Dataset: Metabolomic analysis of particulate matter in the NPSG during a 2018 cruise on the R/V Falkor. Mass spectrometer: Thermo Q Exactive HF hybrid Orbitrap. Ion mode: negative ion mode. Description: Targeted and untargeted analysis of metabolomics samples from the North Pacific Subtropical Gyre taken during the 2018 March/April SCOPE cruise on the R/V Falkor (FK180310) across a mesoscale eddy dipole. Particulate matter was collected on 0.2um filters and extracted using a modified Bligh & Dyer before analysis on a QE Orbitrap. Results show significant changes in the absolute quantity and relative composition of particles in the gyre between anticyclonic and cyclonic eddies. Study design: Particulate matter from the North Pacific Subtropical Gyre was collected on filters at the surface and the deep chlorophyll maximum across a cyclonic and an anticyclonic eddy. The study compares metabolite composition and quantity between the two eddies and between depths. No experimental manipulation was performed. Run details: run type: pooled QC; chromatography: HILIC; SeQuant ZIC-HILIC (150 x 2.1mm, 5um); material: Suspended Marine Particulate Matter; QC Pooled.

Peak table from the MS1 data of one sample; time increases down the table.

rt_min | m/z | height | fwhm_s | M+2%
19.29 | 255.233 | 3.8e5 | 18 | -
19.29 | 157.015 | 1.4e5 | 82 | -
19.29 | 222.915 | 1.3e5 | 16 | -
19.29 | 156.939 | 9.9e4 | 7 | -
19.29 | 181.958 | 7.7e4 | 7 | -
19.31 | 109.941 | 1.4e5 | 38 | -
19.31 | 156.000 | 1.1e5 | 10 | -
19.31 | 114.985 | 1.1e5 | 11 | -
19.32 | 184.937 | 2.4e5 | 32 | -
19.32 | 227.323 | 1.9e5 | 24 | -
19.32 | 60.978 | 1.5e5 | 10 | -
19.34 | 339.905 | 1.5e5 | 50 | -
19.35 | 149.962 | 1.6e5 | 9 | -
19.35 | 185.082 | 1.2e5 | 26 | -
19.35 | 214.933 | 9.3e4 | 12 | -
19.37 | 127.039 | 1.6e5 | 24 | -
19.38 | 61.027 | 2.9e5 | 47 | -
19.40 | 133.984 | 4.5e5 | 37 | -
19.40 | 69.008 | 1.8e5 | 22 | -
19.40 | 100.039 | 1.5e5 | 62 | -
19.40 | 85.028 | 1.3e5 | 8 | -
19.40 | 193.073 | 9.5e4 | 30 | -
19.40 | 277.130 | 8.6e4 | 10 | -
19.42 | 135.055 | 1.5e5 | 8 | -
19.42 | 174.974 | 1.3e5 | 47 | -
19.42 | 98.035 | 1.1e5 | 28 | -
19.43 | 61.027 | 2.4e5 | 21 | -
19.43 | 140.046 | 2.0e5 | 7 | -
19.43 | 120.019 | 1.2e5 | 7 | -
19.43 | 116.933 | 1.1e5 | 43 | -
19.43 | 177.041 | 9.5e4 | 9 | -
19.43 | 135.030 | 9.4e4 | 7 | -
19.43 | 104.024 | 8.3e4 | 5 | -
19.45 | 84.019 | 1.2e5 | 21 | -
19.45 | 114.985 | 1.1e5 | 14 | -
19.45 | 338.896 | 7.2e4 | 8 | -
19.46 | 60.870 | 4.7e5 | 5 | -
19.46 | 96.911 | 1.8e5 | 12 | -
19.49 | 272.924 | 9.4e4 | 9 | -
19.51 | 61.009 | 1.7e5 | 37 | -
19.51 | 155.999 | 1.2e5 | 7 | -
19.52 | 89.013 | 1.7e5 | 9 | -
19.52 | 203.093 | 1.0e5 | 8 | -
19.54 | 173.977 | 1.1e5 | 33 | -
19.55 | 256.947 | 1.1e5 | 7 | -
19.55 | 105.959 | 8.4e4 | 8 | -
19.57 | 61.004 | 1.9e5 | 39 | -
19.57 | 94.992 | 1.3e5 | 52 | -
19.57 | 100.003 | 8.5e4 | 13 | -
19.58 | 60.957 | 2.9e5 | 22 | -
19.58 | 128.034 | 9.0e4 | 16 | -
19.60 | 60.870 | 6.1e5 | 13 | -
19.61 | 95.979 | 1.3e5 | 19 | -
19.64 | 69.008 | 3.4e5 | 9 | -
19.64 | 96.008 | 2.3e5 | 12 | -
19.64 | 134.071 | 1.6e5 | 43 | -
19.64 | 135.055 | 1.6e5 | 27 | -
19.66 | 185.082 | 1.2e5 | 12 | -
19.66 | 248.922 | 8.5e4 | 6 | -
19.67 | 60.967 | 5.2e5 | 13 | -
19.67 | 96.911 | 1.2e5 | 13 | -
19.69 | 172.976 | 4.0e5 | 61 | -
19.69 | 188.954 | 2.0e5 | 15 | -
19.69 | 60.957 | 2.0e5 | 6 | -
19.69 | 89.023 | 1.5e5 | 9 | -
19.69 | 100.039 | 1.2e5 | 6 | -
19.69 | 191.093 | 1.2e5 | 15 | -
19.71 | 214.933 | 1.6e5 | 20 | -
19.74 | 179.057 | 1.7e5 | 18 | -
19.74 | 94.004 | 1.5e5 | 19 | -
19.74 | 147.030 | 1.1e5 | 14 | -
19.74 | 199.062 | 8.0e4 | 9 | -
19.75 | 198.956 | 1.5e5 | 51 | -
19.75 | 239.949 | 8.4e4 | 7 | -
19.77 | 150.030 | 2.0e5 | 17 | -
19.77 | 203.093 | 1.4e5 | 10 | -
19.77 | 191.057 | 1.3e5 | 23 | -
19.77 | 249.970 | 1.2e5 | 16 | -
19.78 | 130.040 | 4.4e5 | 8 | -
19.78 | 216.089 | 1.8e5 | 10 | -
19.78 | 135.970 | 1.2e5 | 36 | -
19.78 | 156.056 | 1.1e5 | 9 | -
19.80 | 60.974 | 2.0e5 | 11 | -
19.80 | 198.078 | 1.9e5 | 16 | -
19.80 | 133.059 | 1.5e5 | 13 | -
19.80 | 210.078 | 1.3e5 | 11 | -
19.80 | 120.019 | 1.3e5 | 29 | -
19.80 | 188.057 | 1.2e5 | 18 | -
19.80 | 176.046 | 9.8e4 | 17 | -
19.80 | 119.060 | 9.6e4 | 14 | -
19.81 | 240.946 | 1.1e5 | 11 | -
19.81 | 173.977 | 1.1e5 | 15 | -
19.81 | 215.093 | 8.4e4 | 16 | -
19.81 | 95.979 | 7.7e4 | 5 | -
19.81 | 149.035 | 7.6e4 | 5 | -
19.83 | 111.019 | 3.0e5 | 9 | -
19.83 | 113.034 | 2.8e5 | 25 | -
19.83 | 150.961 | 2.6e5 | 4 | -
19.83 | 116.024 | 2.6e5 | 27 | -
19.83 | 166.061 | 2.3e5 | 9 | -
19.83 | 96.056 | 1.8e5 | 17 | -
19.83 | 127.050 | 1.8e5 | 7 | -
19.83 | 84.019 | 1.7e5 | 9 | -
19.83 | 84.008 | 1.6e5 | 26 | -
19.83 | 100.039 | 1.5e5 | 12 | -
19.83 | 138.030 | 1.4e5 | 16 | -
19.84 | 238.948 | 3.9e5 | 15 | -
19.84 | 304.921 | 2.6e5 | 17 | -
19.84 | 118.941 | 1.2e5 | 9 | -
19.86 | 164.082 | 1.0e5 | 18 | -
19.87 | 114.985 | 2.9e5 | 24 | -
19.87 | 89.013 | 1.4e5 | 24 | -
19.87 | 165.077 | 8.6e4 | 7 | -
19.89 | 247.912 | 1.4e5 | 17 | -
19.89 | 280.898 | 1.3e5 | 8 | -
19.92 | 196.935 | 2.8e5 | 28 | -
19.92 | 208.953 | 2.6e5 | 21 | -
19.92 | 60.974 | 1.8e5 | 15 | -
19.92 | 89.023 | 1.3e5 | 7 | -
19.92 | 204.913 | 1.2e5 | 7 | -
19.93 | 333.880 | 1.4e5 | 12 | -
19.93 | 94.913 | 1.3e5 | 21 | -
19.93 | 158.975 | 1.2e5 | 18 | -
19.96 | 247.931 | 6.4e5 | 37 | -
19.96 | 90.009 | 3.3e5 | 6 | -
19.96 | 144.056 | 2.6e5 | 20 | -
19.96 | 173.082 | 2.0e5 | 7 | -
19.96 | 198.078 | 1.5e5 | 5 | -
19.96 | 216.089 | 1.4e5 | 8 | -
19.96 | 184.062 | 1.4e5 | 5 | -
19.96 | 248.895 | 1.1e5 | 4 | -
19.98 | 202.073 | 2.1e5 | 26 | -
19.98 | 110.024 | 1.2e5 | 12 | -
19.98 | 101.023 | 1.1e5 | 16 | -
19.98 | 102.988 | 8.6e4 | 5 | -
19.99 | 206.937 | 4.3e5 | 29 | -
19.99 | 251.421 | 3.4e5 | 10 | -
19.99 | 325.891 | 2.6e5 | 26 | -
19.99 | 227.323 | 2.6e5 | 32 | -
20.01 | 398.870 | 3.6e5 | 31 | -
20.01 | 93.033 | 2.7e5 | 64 | -
20.01 | 288.887 | 2.3e5 | 30 | -
20.01 | 485.838 | 1.7e5 | 10 | -
20.01 | 346.888 | 1.3e5 | 9 | -
20.04 | 431.856 | 2.1e5 | 13 | -
20.04 | 82.973 | 1.3e5 | 8 | -
20.06 | 365.884 | 3.0e5 | 25 | -
20.06 | 61.003 | 2.9e5 | 9 | -
20.06 | 451.853 | 2.7e5 | 23 | -
20.06 | 366.883 | 1.6e5 | 8 | -
20.07 | 419.868 | 4.0e5 | 45 | -
20.07 | 230.924 | 3.3e5 | 5 | -
20.07 | 504.835 | 2.7e5 | 33 | -
20.07 | 182.923 | 2.0e5 | 12 | -
20.07 | 101.060 | 1.7e5 | 75 | -
20.07 | 84.008 | 1.3e5 | 9 | -
20.10 | 394.851 | 6.9e5 | 55 | -
20.10 | 246.898 | 4.4e5 | 32 | -
20.10 | 525.832 | 2.9e5 | 27 | -
20.10 | 220.950 | 2.7e5 | 33 | -
20.10 | 74.961 | 2.1e5 | 44 | -
20.10 | 199.170 | 1.5e5 | 21 | -
20.12 | 313.903 | 3.7e5 | 37 | -
20.12 | 353.896 | 3.5e5 | 45 | -
20.12 | 60.957 | 2.9e5 | 37 | -
20.12 | 300.894 | 2.2e5 | 5 | -
20.12 | 60.974 | 1.8e5 | 10 | -
20.12 | 60.979 | 1.6e5 | 8 | -
20.12 | 270.942 | 1.6e5 | 14 | -
20.13 | 175.062 | 6.9e5 | 5 | -
20.13 | 108.019 | 6.3e5 | 4 | -
20.13 | 125.035 | 6.1e5 | 5 | -
20.13 | 121.040 | 6.1e5 | 6 | -
20.13 | 95.024 | 5.9e5 | 5 | -
20.13 | 82.040 | 5.5e5 | 4 | -
20.13 | 434.844 | 5.3e5 | 56 | -
20.13 | 90.009 | 5.0e5 | 5 | -
20.13 | 133.051 | 4.9e5 | 13 | -
20.13 | 97.040 | 4.6e5 | 5 | -
20.13 | 157.051 | 4.6e5 | 25 | -
20.13 | 93.008 | 4.6e5 | 8 | -
20.13 | 147.067 | 4.2e5 | 13 | -
20.13 | 187.062 | 4.2e5 | 4 | -
20.13 | 162.066 | 4.1e5 | 12 | -
20.13 | 111.019 | 4.1e5 | 12 | -
20.13 | 189.078 | 4.1e5 | 12 | -
20.13 | 161.046 | 4.0e5 | 4 | -
20.13 | 484.836 | 4.0e5 | 22 | -
20.13 | 119.024 | 3.9e5 | 14 | -
20.13 | 354.892 | 3.6e5 | 66 | -
20.13 | 99.019 | 3.6e5 | 14 | -
20.13 | 138.066 | 3.5e5 | 24 | -
20.13 | 94.029 | 3.4e5 | 6 | -
20.13 | 160.051 | 3.3e5 | 15 | -
20.13 | 164.046 | 3.1e5 | 19 | -
20.13 | 177.077 | 3.1e5 | 13 | -
20.13 | 139.050 | 2.9e5 | 5 | -
20.13 | 173.046 | 2.9e5 | 7 | -
20.13 | 146.035 | 2.8e5 | 13 | -
20.13 | 123.019 | 2.6e5 | 6 | -
20.13 | 96.008 | 2.5e5 | 7 | -
20.13 | 67.029 | 2.5e5 | 5 | -
20.13 | 133.040 | 2.4e5 | 13 | -
20.13 | 190.073 | 2.3e5 | 28 | -
20.13 | 114.018 | 2.2e5 | 10 | -
20.13 | 166.061 | 2.2e5 | 15 | -
20.13 | 610.798 | 2.1e5 | 21 | -
20.13 | 96.911 | 1.9e5 | 23 | -
20.13 | 198.078 | 1.9e5 | 7 | -
20.13 | 138.030 | 1.9e5 | 14 | -
20.13 | 161.082 | 1.9e5 | 10 | -
20.13 | 177.946 | 1.7e5 | 12 | -
20.13 | 100.039 | 1.4e5 | 6 | -
20.13 | 94.913 | 1.2e5 | 11 | -
20.13 | 213.089 | 1.2e5 | 11 | -
20.15 | 557.816 | 2.2e5 | 24 | -
20.15 | 191.057 | 1.3e5 | 5 | -
20.15 | 78.918 | 1.2e5 | 11 | -
20.16 | 259.920 | 2.7e5 | 30 | -
20.18 | 463.849 | 5.3e5 | 23 | -
20.18 | 590.803 | 3.8e5 | 14 | -
20.18 | 292.906 | 3.5e5 | 27 | -
20.18 | 287.924 | 3.3e5 | 43 | -
20.18 | 352.862 | 3.1e5 | 20 | -
20.18 | 185.971 | 1.7e5 | 19 | -
20.19 | 61.016 | 6.7e5 | 6 | -
20.19 | 304.902 | 6.3e5 | 48 | -
20.19 | 345.888 | 3.3e5 | 14 | -
20.19 | 288.920 | 3.2e5 | 41 | -
20.19 | 728.262 | 1.5e5 | 8 | -
20.19 | 137.939 | 1.2e5 | 7 | -
20.21 | 60.870 | 6.4e5 | 23 | -
20.21 | 180.926 | 4.2e5 | 50 | -
20.21 | 202.073 | 2.3e5 | 11 | -
20.21 | 248.895 | 1.6e5 | 10 | -
20.21 | 610.824 | 1.6e5 | 8 | -
20.22 | 61.017 | 5.7e5 | 7 | -
20.22 | 675.778 | 1.9e5 | 7 | -
20.24 | 410.867 | 7.0e5 | 72 | -
20.24 | 390.871 | 5.8e5 | 62 | -
20.24 | 99.044 | 1.6e5 | 16 | -
20.25 | 842.723 | 2.6e5 | 23 | -
20.25 | 146.071 | 2.3e5 | 10 | -
20.25 | 492.828 | 1.7e5 | 9 | -
20.27 | 284.906 | 2.6e5 | 34 | -
20.27 | 172.062 | 2.5e5 | 22 | -
20.27 | 110.043 | 1.5e5 | 7 | -
20.28 | 238.913 | 1.6e5 | 13 | -
20.28 | 760.085 | 1.5e5 | 8 | -
20.30 | 60.947 | 3.9e5 | 72 | -
20.30 | 286.891 | 3.6e5 | 35 | -
20.30 | 622.297 | 3.1e5 | 24 | -
20.30 | 439.845 | 2.0e5 | 8 | -
20.30 | 61.037 | 1.5e5 | 17 | -
20.31 | 337.888 | 6.2e5 | 30 | -
20.31 | 527.331 | 2.6e5 | 11 | -
20.31 | 630.795 | 2.5e5 | 28 | -
20.31 | 335.398 | 2.4e5 | 8 | -
20.31 | 537.822 | 2.4e5 | 31 | -
20.31 | 392.855 | 2.1e5 | 23 | -
20.31 | 80.916 | 1.9e5 | 7 | -
20.31 | 94.029 | 1.3e5 | 8 | -
20.33 | 177.946 | 2.6e5 | 16 | -
20.33 | 653.793 | 1.5e5 | 6 | -
20.34 | 323.899 | 3.5e5 | 35 | -
20.34 | 833.727 | 3.3e5 | 14 | -
20.34 | 258.909 | 2.9e5 | 53 | -
20.34 | 185.975 | 2.7e5 | 46 | -
20.34 | 114.935 | 2.6e5 | 49 | -
20.34 | 629.785 | 2.6e5 | 15 | -
20.34 | 724.762 | 2.4e5 | 6 | -
20.34 | 682.768 | 2.3e5 | 4 | -
20.34 | 377.383 | 1.8e5 | 11 | -
20.34 | 116.933 | 1.4e5 | 5 | -
20.34 | 199.170 | 1.4e5 | 6 | -
20.36 | 622.796 | 3.8e5 | 15 | -
20.36 | 379.875 | 2.7e5 | 17 | -
20.36 | 168.961 | 2.7e5 | 21 | -
20.36 | 73.028 | 2.0e5 | 23 | -
20.36 | 376.907 | 1.8e5 | 6 | -
20.36 | 663.778 | 1.7e5 | 6 | -
20.37 | 689.441 | 3.9e5 | 12 | -
20.37 | 485.855 | 1.5e5 | 10 | -
20.39 | 708.768 | 2.5e5 | 12 | -
20.39 | 61.009 | 2.0e5 | 13 | -
20.39 | 87.044 | 1.7e5 | 10 | -
20.40 | 500.816 | 3.6e5 | 32 | -
20.40 | 675.778 | 2.1e5 | 6 | -
20.40 | 101.060 | 2.0e5 | 13 | -
20.40 | 207.953 | 1.5e5 | 7 | -
20.41 | 716.757 | 2.5e5 | 15 | -
20.41 | 243.919 | 2.2e5 | 20 | -
20.41 | 349.390 | 2.1e5 | 8 | -
20.41 | 593.809 | 1.8e5 | 9 | -
20.43 | 270.917 | 3.0e5 | 43 | -
20.43 | 189.078 | 2.8e5 | 6 | -
20.43 | 683.775 | 1.7e5 | 12 | -
20.43 | 166.061 | 1.5e5 | 4 | -
20.44 | 390.372 | 6.9e5 | 53 | -
20.44 | 251.919 | 4.0e5 | 13 | -
20.46 | 61.036 | 2.6e5 | 50 | -
20.47 | 337.905 | 2.1e5 | 11 | -
20.49 | 549.818 | 6.1e5 | 29 | -
20.49 | 423.865 | 1.8e5 | 5 | -
20.49 | 451.853 | 1.6e5 | 5 | -
20.50 | 376.882 | 6.0e5 | 50 | -
20.50 | 569.315 | 5.4e5 | 22 | -
20.50 | 675.280 | 3.1e5 | 26 | -
20.50 | 61.027 | 3.0e5 | 90 | -
20.50 | 249.977 | 2.3e5 | 7 | -
20.52 | 668.764 | 2.7e5 | 5 | -
20.53 | 284.407 | 4.3e5 | 30 | -
20.53 | 689.440 | 3.4e5 | 11 | -
20.53 | 788.734 | 2.4e5 | 12 | -
20.53 | 392.855 | 2.2e5 | 8 | -
20.53 | 157.123 | 2.0e5 | 35 | -
20.53 | 598.793 | 1.8e5 | 8 | -
20.53 | 369.386 | 1.8e5 | 12 | -
20.53 | 540.807 | 1.6e5 | 28 | -
20.55 | 735.750 | 3.4e5 | 9 | -
20.55 | 852.714 | 3.1e5 | 10 | -
20.56 | 630.796 | 2.9e5 | 6 | -
20.56 | 711.431 | 2.9e5 | 18 | -
20.56 | 129.055 | 2.2e5 | 12 | -
20.58 | 516.333 | 6.8e5 | 52 | -
20.58 | 130.040 | 6.6e5 | 8 | -
20.58 | 123.055 | 6.5e5 | 4 | -
20.58 | 81.045 | 6.4e5 | 6 | -
20.58 | 171.067 | 6.2e5 | 5 | -
20.58 | 86.024 | 6.0e5 | 5 | -
20.58 | 125.035 | 5.1e5 | 7 | -
20.58 | 189.078 | 5.0e5 | 4 | -
20.58 | 147.067 | 4.7e5 | 7 | -
20.58 | 187.062 | 4.3e5 | 4 | -
20.58 | 159.067 | 4.1e5 | 5 | -
20.58 | 90.009 | 3.9e5 | 6 | -
20.58 | 144.056 | 3.9e5 | 4 | -
20.58 | 98.024 | 3.7e5 | 8 | -
20.58 | 177.078 | 3.5e5 | 7 | -
20.58 | 137.035 | 3.5e5 | 9 | -
20.58 | 724.766 | 3.4e5 | 6 | -
20.58 | 202.073 | 3.3e5 | 6 | -
20.58 | 237.932 | 2.8e5 | 26 | -
20.58 | 146.071 | 2.6e5 | 4 | -
20.58 | 190.073 | 2.5e5 | 12 | -
20.58 | 139.993 | 1.8e5 | 8 | -
20.58 | 365.375 | 1.7e5 | 8 | -
20.58 | 101.060 | 1.5e5 | 10 | -
20.59 | 95.024 | 6.8e5 | 4 | -
20.59 | 110.035 | 6.5e5 | 5 | -
20.59 | 121.051 | 6.2e5 | 8 | -
20.59 | 108.019 | 5.4e5 | 7 | -
20.59 | 175.062 | 5.2e5 | 7 | -
20.59 | 124.051 | 5.1e5 | 5 | -
20.59 | 133.051 | 4.5e5 | 5 | -
20.59 | 121.040 | 4.2e5 | 8 | -
20.59 | 149.046 | 3.7e5 | 17 | -
20.59 | 186.078 | 3.6e5 | 6 | -
20.59 | 146.035 | 3.5e5 | 5 | -
20.59 | 138.066 | 3.3e5 | 11 | -
20.59 | 140.046 | 3.1e5 | 7 | -
20.59 | 111.019 | 3.0e5 | 14 | -
20.59 | 60.957 | 2.8e5 | 64 | -
20.59 | 462.868 | 2.4e5 | 36 | -
20.59 | 99.019 | 2.2e5 | 6 | -
20.59 | 139.050 | 1.9e5 | 9 | -
20.59 | 101.034 | 1.8e5 | 10 | -
20.59 | 238.913 | 1.7e5 | 4 | -
20.59 | 653.793 | 1.5e5 | 7 | -
20.61 | 651.781 | 3.2e5 | 7 | -
20.61 | 60.974 | 2.1e5 | 11 | -
20.61 | 161.082 | 1.6e5 | 5 | -
20.62 | 443.853 | 4.5e5 | 61 | -
20.62 | 728.260 | 3.5e5 | 17 | -
20.62 | 897.706 | 3.0e5 | 19 | -
20.62 | 352.867 | 1.4e5 | 9 | -
20.64 | 284.906 | 1.7e5 | 4 | -
20.65 | 239.930 | 4.1e5 | 35 | -
20.65 | 834.726 | 1.9e5 | 4 | -
20.65 | 73.028 | 1.5e5 | 5 | -
20.67 | 116.958 | 4.9e5 | 59 | -
20.67 | 629.782 | 3.9e5 | 9 | -
20.67 | 312.876 | 2.9e5 | 47 | -
20.67 | 724.086 | 2.0e5 | 8 | -
20.67 | 273.925 | 1.8e5 | 10 | -
20.68 | 311.892 | 6.7e5 | 71 | -
20.68 | 182.931 | 6.1e5 | 25 | -
20.68 | 138.940 | 5.6e5 | 33 | -
20.68 | 409.855 | 3.4e5 | 6 | -
20.68 | 652.817 | 2.3e5 | 20 | -
20.68 | 588.299 | 1.8e5 | 4 | -
20.68 | 292.912 | 1.7e5 | 8 | -
20.69 | 418.841 | 4.2e5 | 11 | -
20.69 | 284.898 | 3.5e5 | 26 | -
20.69 | 204.970 | 3.3e5 | 17 | -
20.69 | 675.278 | 3.3e5 | 9 | -
20.69 | 610.825 | 2.7e5 | 12 | -
20.69 | 206.911 | 2.6e5 | 27 | -
20.69 | 207.953 | 2.4e5 | 8 | -
20.69 | 112.984 | 2.0e5 | 19 | -
